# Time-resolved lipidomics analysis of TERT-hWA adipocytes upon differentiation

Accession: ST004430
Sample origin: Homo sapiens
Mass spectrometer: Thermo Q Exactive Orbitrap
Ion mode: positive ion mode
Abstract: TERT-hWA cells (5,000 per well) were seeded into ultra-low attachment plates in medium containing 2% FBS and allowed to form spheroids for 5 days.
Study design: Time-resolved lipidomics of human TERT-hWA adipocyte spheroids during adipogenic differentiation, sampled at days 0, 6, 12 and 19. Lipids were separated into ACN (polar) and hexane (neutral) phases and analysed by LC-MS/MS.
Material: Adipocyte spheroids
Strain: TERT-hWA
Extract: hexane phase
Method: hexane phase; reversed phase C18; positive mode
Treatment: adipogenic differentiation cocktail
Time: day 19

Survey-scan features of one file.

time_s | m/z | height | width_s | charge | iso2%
643 | 797.5665 | 1.6e5 | 13 | - | -
643 | 580.4943 | 8.3e4 | 24 | - | -
643 | 835.5237 | 7.7e4 | 16 | - | -
643 | 393.2886 | 7.1e4 | 30 | - | -
643 | 352.2335 | 4.7e4 | 462 | - | -
643 | 557.4462 | 4.1e4 | 193 | - | -
643 | 462.1474 | 4.0e4 | 168 | - | -
643 | 572.4884 | 3.8e4 | 16 | - | -
645 | 974.8096 | 8.3e4 | 22 | - | -
645 | 670.1503 | 7.7e4 | 11 | - | -
645 | 304.3003 | 5.3e4 | 110 | - | -
645 | 504.8605 | 5.2e4 | 135 | - | -
645 | 359.8592 | 5.1e4 | 118 | - | -
645 | 489.3945 | 5.0e4 | 11 | - | -
645 | 274.1647 | 3.1e4 | 132 | - | -
648 | 608.5262 | 1.2e5 | 33 | 1 | -
648 | 572.8472 | 3.7e4 | 64 | - | -
651 | 295.2119 | 4.9e4 | 118 | - | -
651 | 668.6202 | 4.4e4 | 30 | - | -
651 | 334.8372 | 3.7e4 | 54 | - | -
653 | 613.4814 | 9.4e4 | 24 | - | -
653 | 373.1397 | 3.5e4 | 94 | - | -
656 | 629.4561 | 1.1e5 | 14 | - | -
656 | 426.8422 | 5.7e4 | 178 | - | -
656 | 533.4561 | 5.3e4 | 56 | - | -
659 | 1072.3094 | 1.6e5 | 11 | 1 | 105
659 | 290.1963 | 3.5e4 | 102 | - | -
659 | 324.2372 | 3.3e4 | 70 | - | -
662 | 550.2184 | 2.1e5 | 16 | 1 | 32
662 | 518.5153 | 6.5e4 | 19 | - | -
662 | 280.8381 | 3.5e4 | 22 | - | -
662 | 257.0998 | 3.1e4 | 19 | - | -
662 | 326.3421 | 3.0e4 | 56 | - | -
662 | 266.1390 | 2.6e4 | 30 | - | -
662 | 278.2692 | 2.3e4 | 14 | - | -
664 | 532.4405 | 1.7e5 | 16 | - | -
664 | 536.8034 | 5.5e4 | 554 | - | -
664 | 482.2883 | 3.1e4 | 19 | - | -
664 | 318.2280 | 2.8e4 | 16 | - | -
667 | 560.4715 | 1.0e5 | 16 | - | -
